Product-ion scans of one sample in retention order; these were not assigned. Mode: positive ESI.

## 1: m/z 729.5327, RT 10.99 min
m/z (Th)|Relative intensity
117.0946|485
175.1365|271
388.2494|278
389.2506|321
417.2659|470
431.2816|270
438.2857|391
446.2888|367
447.2937|301
467.3095|280
475.3076|337
475.8111|241
505.3401|400
533.3494|242
562.3682|269
563.3766|286
621.4221|342
637.4143|240
667.4653|264
667.7906|248
679.4619|271
682.4706|324
725.8174|593
725.9861|270
726.1569|1000
726.2395|240
726.4892|623
726.8259|632

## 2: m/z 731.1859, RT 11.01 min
m/z (Th)|Relative intensity
117.0956|668
405.2501|494
409.2698|608
438.2895|784
446.2891|882
447.2985|1000
467.3158|658
475.3064|736
504.3323|495
533.3521|733
563.3789|492
667.4593|606
667.7979|568
679.4628|540
716.1555|686
716.4953|706
729.4850|501

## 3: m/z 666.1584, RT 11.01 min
m/z (Th)|Relative intensity
117.0955|322
175.1369|336
186.1284|408
313.2042|290
351.2283|327
371.2440|384
380.2511|483
389.2525|687
409.2722|820
409.7749|327
429.2864|277
438.2902|716
438.7933|444
447.2942|1000
467.3124|776
467.8128|469
496.3316|594
496.8336|411
505.3379|879
525.3538|389
525.8586|375
563.3798|773
621.4216|708
663.1138|281
663.4547|411

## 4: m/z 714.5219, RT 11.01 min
m/z (Th)|Relative intensity
117.0942|318
389.2542|248
395.2535|217
409.2685|304
419.2636|303
424.2750|315
438.2970|296
447.2976|390
453.2932|380
467.3125|323
482.3196|226
496.3304|234
505.3357|266
511.3358|237
540.3605|309
563.3774|296
621.4246|310
667.4595|658
667.7968|1000
668.1239|404
679.4688|310
709.4724|326
711.4854|757
711.8226|628
712.1501|387
712.4857|293

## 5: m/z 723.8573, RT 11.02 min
m/z (Th)|Relative intensity
117.0953|121
388.2473|169
389.2538|129
405.2465|172
409.2704|203
417.2640|143
417.7713|158
438.2874|140
446.2878|159
446.7907|134
447.2880|160
467.3116|118
475.3120|259
504.3283|153
533.3494|194
563.3843|131
667.4607|1000
667.7954|903
668.1279|621
668.4622|329
668.7995|109
682.1373|184
695.4564|144
701.4808|132
701.8198|217
702.1527|176
721.4796|199
721.8157|144

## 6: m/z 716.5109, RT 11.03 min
m/z (Th)|Relative intensity
117.0947|182
395.2509|220
409.2697|234
419.2621|220
424.2757|189
438.2928|253
447.2943|292
453.3000|267
467.3131|187
482.3118|236
496.3339|204
505.3380|195
511.3380|302
621.4180|272
667.4602|274
667.7927|355
668.1276|441
679.4645|194
713.9835|524
714.2362|1000
714.4853|793
714.7371|473
714.9860|309

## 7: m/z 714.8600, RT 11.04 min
m/z (Th)|Relative intensity
117.0958|305
380.2477|306
389.2542|337
395.2516|381
409.2692|360
424.2748|366
438.2911|379
447.2954|429
453.2940|562
453.7976|304
467.3101|359
482.3144|536
482.8170|305
496.3318|382
505.3376|516
511.3298|341
563.3802|383
667.4591|982
667.7893|1000
668.1226|613
679.4613|442
711.4836|524
711.8165|752
712.1441|364

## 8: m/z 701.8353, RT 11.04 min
m/z (Th)|Relative intensity
115.0800|185
117.0958|239
132.1058|215
175.1372|156
186.1291|162
233.1804|117
431.2809|127
431.7789|141
438.2901|145
447.3018|120
489.3272|185
496.3341|124
607.4021|130
621.4179|174
679.4647|258
681.9523|199
682.1312|666
682.2089|156
682.4703|803
682.7090|133
682.8027|456
683.1266|135
698.9764|549
699.2277|751
699.4758|1000
699.7297|684
699.9811|377
700.2373|173

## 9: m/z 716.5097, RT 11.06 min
m/z (Th)|Relative intensity
424.2742|234
438.2917|235
447.2945|252
453.2928|319
651.4281|218
667.7961|219
679.4616|221
713.9836|682
714.2333|1000
714.4838|925
714.7357|493
714.9824|281

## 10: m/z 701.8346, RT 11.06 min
m/z (Th)|Relative intensity
117.0946|362
132.1034|212
351.2195|193
375.2382|246
389.2532|333
431.2838|322
438.2910|350
447.2938|273
460.3044|337
489.3197|206
505.3337|309
563.3735|203
679.4590|343
682.1304|399
682.2181|248
682.4686|693
682.8028|377
698.1437|207
698.9802|691
699.2261|842
699.4776|1000
699.7294|694
699.9785|463
700.2296|353

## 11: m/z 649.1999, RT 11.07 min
m/z (Th)|Relative intensity
99.0829|331
108.0889|500
117.0944|568
157.1270|277
175.1365|393
186.1292|418
216.9263|302
233.1784|438
389.2521|410
396.2406|314
409.2661|274
409.7708|274
447.2953|294
504.3270|328
505.3335|480
525.3531|463
554.8778|319
563.3643|353
621.4242|280
646.1844|274
646.4662|1000
646.9652|444
647.4498|907

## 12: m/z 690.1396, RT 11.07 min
m/z (Th)|Relative intensity
409.2694|41
667.4586|695
667.7925|912
668.1266|508
668.4626|232
668.7950|72
671.1968|49
686.4674|214
686.8047|873
687.1395|1000
687.4747|672
687.8087|275
687.9735|60
688.1410|114
688.2182|122
688.4722|203

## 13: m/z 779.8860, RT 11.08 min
m/z (Th)|Relative intensity
99.0842|290
151.0885|336
157.1070|279
438.2885|419
439.2910|319
447.2949|282
461.2946|376
468.3082|393
525.3499|319
535.3521|302
540.3668|336
621.4277|336
667.4468|302
667.7904|983
668.1256|293
701.8074|313
716.1575|1000
716.4979|848
716.8221|855
717.1655|345
730.8273|385
731.1657|481
731.5049|293
760.5341|367
764.8552|327
765.1871|592
765.5259|290
776.1815|333

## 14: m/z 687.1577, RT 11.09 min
m/z (Th)|Relative intensity
117.0938|72
233.1770|45
409.2709|83
505.3304|40
563.3740|50
666.9504|44
667.4547|970
667.7910|1000
668.1254|552
668.4551|209
668.7892|79
670.9392|49
671.1945|54
671.4421|82
679.4476|50
683.4658|61
685.4546|61

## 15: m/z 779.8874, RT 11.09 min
m/z (Th)|Relative intensity
151.0902|387
157.1254|370
374.2267|403
380.2456|454
395.2480|311
409.2618|375
438.2948|787
467.3124|322
468.3053|344
519.3336|468
525.8556|384
526.3449|288
549.3549|342
563.3749|476
606.4102|412
667.7853|328
668.1219|294
679.4497|429
680.4589|319
701.4728|319
701.8125|431
716.4945|1000
716.8235|370
730.8293|367
731.1704|605
764.8564|291
765.2003|395
765.5199|535

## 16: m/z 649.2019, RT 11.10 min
m/z (Th)|Relative intensity
81.0364|325
87.0443|353
108.0920|471
117.0924|780
175.1374|420
216.9253|424
389.2418|325
396.2494|353
409.2690|686
439.2818|322
468.3013|353
490.3124|329
496.8336|373
505.3338|494
564.3690|337
645.6774|545
646.4651|690
646.9562|416
647.4308|1000

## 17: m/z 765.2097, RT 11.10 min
m/z (Th)|Relative intensity
157.1248|159
372.2445|145
391.2282|148
402.2583|162
433.2773|142
438.2892|187
447.2865|182
468.3008|172
475.2996|136
525.3510|181
555.3623|142
621.4121|185
667.7832|252
668.1205|168
701.4694|230
701.8148|255
716.1506|510
716.4890|1000
716.8267|524
717.1659|258
745.5016|334
745.8372|420
746.1704|145
761.5098|304
761.7559|276
762.0029|249
762.2521|309
762.5148|181

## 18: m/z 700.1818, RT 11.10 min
m/z (Th)|Relative intensity
117.0952|515
373.2432|326
380.2471|470
389.2508|425
409.2675|744
431.2797|408
433.2781|353
438.2892|501
447.2969|531
460.2984|595
460.7990|349
491.3175|367
496.8310|346
505.3359|470
525.3505|369
679.4590|395
696.7171|605
696.8057|761
696.9650|772
697.1429|1000
697.2148|587
697.4878|922
698.4919|349

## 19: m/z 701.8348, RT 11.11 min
m/z (Th)|Relative intensity
117.0943|541
375.2365|532
389.2467|445
402.2607|518
409.2693|428
431.2802|583
433.2767|445
438.2910|393
447.2938|625
460.2982|615
467.3119|563
489.3179|538
505.3325|485
549.3627|470
679.4590|479
698.9763|770
699.2225|1000
699.4749|988
699.7229|647
699.9742|490

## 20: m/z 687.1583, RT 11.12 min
m/z (Th)|Relative intensity
117.0949|164
157.1273|92
175.1362|193
186.1299|104
313.2001|87
380.2468|135
389.2516|220
409.2661|142
409.7664|155
438.2872|205
447.2910|219
467.3140|125
496.3342|133
496.8277|95
505.3328|190
525.8540|113
554.3715|117
621.4155|165
667.4527|1000
667.7895|856
668.1290|483
668.4514|210
668.7952|108
670.9456|160
671.1907|89
671.4449|91
679.4459|152
685.4598|187

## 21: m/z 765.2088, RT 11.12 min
m/z (Th)|Relative intensity
409.2701|437
410.2589|347
424.2732|377
438.2874|713
439.2805|339
447.2897|344
460.3008|500
467.3094|481
475.3062|385
497.3195|421
504.3310|487
511.3366|396
525.3546|413
621.4138|421
701.4788|563
701.8086|470
702.1390|596
702.4760|418
716.1591|896
716.4868|1000
716.8225|697
745.5087|350
745.8392|517
753.4839|336
761.7594|347
762.0037|604
762.2636|568
762.5150|475

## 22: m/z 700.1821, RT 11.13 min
m/z (Th)|Relative intensity
117.0949|313
373.2404|265
389.2484|367
402.2575|281
409.2657|352
431.2785|510
433.2773|331
438.2863|417
447.2914|442
460.2993|482
467.3133|467
467.8176|290
489.8237|276
491.3188|282
496.3306|366
505.3286|311
665.4407|281
679.4620|367
696.7092|931
696.9653|1000
697.1449|417
697.2106|589
697.4725|602
697.8116|334

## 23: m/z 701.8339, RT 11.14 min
m/z (Th)|Relative intensity
375.2360|430
389.2511|490
409.2684|467
431.2817|602
433.2807|418
438.2875|438
447.2925|522
460.3002|596
460.8083|492
467.3095|525
489.3229|604
505.3357|457
563.3767|435
665.4474|435
679.4630|546
698.9770|516
699.2237|622
699.4784|1000
699.7318|418

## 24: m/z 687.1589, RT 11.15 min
m/z (Th)|Relative intensity
117.0953|376
175.1364|277
186.1274|209
233.1779|243
313.2001|201
351.2294|204
380.2493|359
389.2497|377
409.2694|549
409.7682|288
438.2899|443
438.7930|209
447.2931|463
467.3116|405
467.8117|351
496.3318|374
505.3393|328
525.3536|259
563.3729|357
621.4143|281
667.4528|1000
667.7948|829
668.1258|490
671.1999|214
679.4595|472
685.4570|389

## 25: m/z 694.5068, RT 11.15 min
m/z (Th)|Relative intensity
117.0942|256
157.1261|210
380.2484|284
389.2514|325
402.2614|619
409.2703|467
431.2820|560
431.7841|236
433.2743|295
438.2878|381
447.2910|293
460.3006|411
467.3110|340
489.3238|318
491.3175|202
496.3346|326
505.3388|199
518.3482|305
525.3540|280
668.1232|216
668.4591|254
691.9641|464
692.1326|192
692.2175|663
692.4696|1000
692.7191|500
692.8005|202
692.9656|343

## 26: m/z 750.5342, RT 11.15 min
m/z (Th)|Relative intensity
175.1363|218
389.2526|203
431.2850|184
446.2833|303
447.2934|210
453.2850|225
475.3069|245
482.3180|198
504.3289|198
505.3423|211
533.3394|307
686.8018|254
687.1323|245
701.4776|511
701.8121|1000
702.1474|729
702.4700|240
730.8344|184
731.1542|463
731.4984|540
746.7585|385
747.0072|335
747.2511|574
747.5010|278
747.7587|291
747.8402|218
748.5151|281
749.0286|286

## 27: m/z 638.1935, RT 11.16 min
m/z (Th)|Relative intensity
117.0970|651
158.9662|685
226.9536|953
490.3159|618
634.6566|517
635.4088|1000
636.4370|752

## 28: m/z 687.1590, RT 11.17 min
m/z (Th)|Relative intensity
117.0957|302
157.1063|285
175.1368|343
313.2006|329
380.2481|363
389.2536|510
409.2674|577
409.7735|370
438.2911|656
438.7885|347
447.2930|712
467.3115|568
496.3321|613
505.3335|453
525.3560|372
563.3755|545
621.4169|514
667.4593|576
667.7950|580
679.4604|693
685.4579|1000

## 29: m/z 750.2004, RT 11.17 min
m/z (Th)|Relative intensity
351.2296|183
388.2410|250
389.2545|308
431.2754|209
438.2930|239
446.2882|399
447.2927|222
467.3170|158
533.3474|188
563.3792|217
591.3896|167
686.7993|265
687.1422|321
701.4817|706
701.8150|1000
702.1481|358
702.4866|214
702.8296|172
707.9739|288
730.8334|166
731.8212|177
735.5038|193
737.5083|168
746.5070|194
746.8542|191
747.0040|438
747.2607|509
748.5134|167

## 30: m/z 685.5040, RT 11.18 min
m/z (Th)|Relative intensity
117.0949|506
175.1368|282
186.1273|254
371.2434|372
380.2473|383
389.2526|416
409.2684|494
409.7705|265
438.2884|702
438.7905|307
447.2962|634
467.3104|564
467.8165|230
496.3334|302
505.3370|486
525.3506|310
554.3732|239
563.3790|408
621.4163|335
667.4569|219
679.4633|644
681.9503|448
682.1369|619
682.2065|376
682.4626|1000
682.8029|619

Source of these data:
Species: Mus musculus
Instrument: impact
Sample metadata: treatment: Trypanosoma cruzi infection (CL+Luc); time: day 0 post-infection; latitude and longitude as deposited: 32.84 N, 117.26 W; health: Chagas disease (infected); method: LC-MS C18 positive ESI, maXis Impact; extract: 50% methanol; infection phase: pre; material: feces
Repository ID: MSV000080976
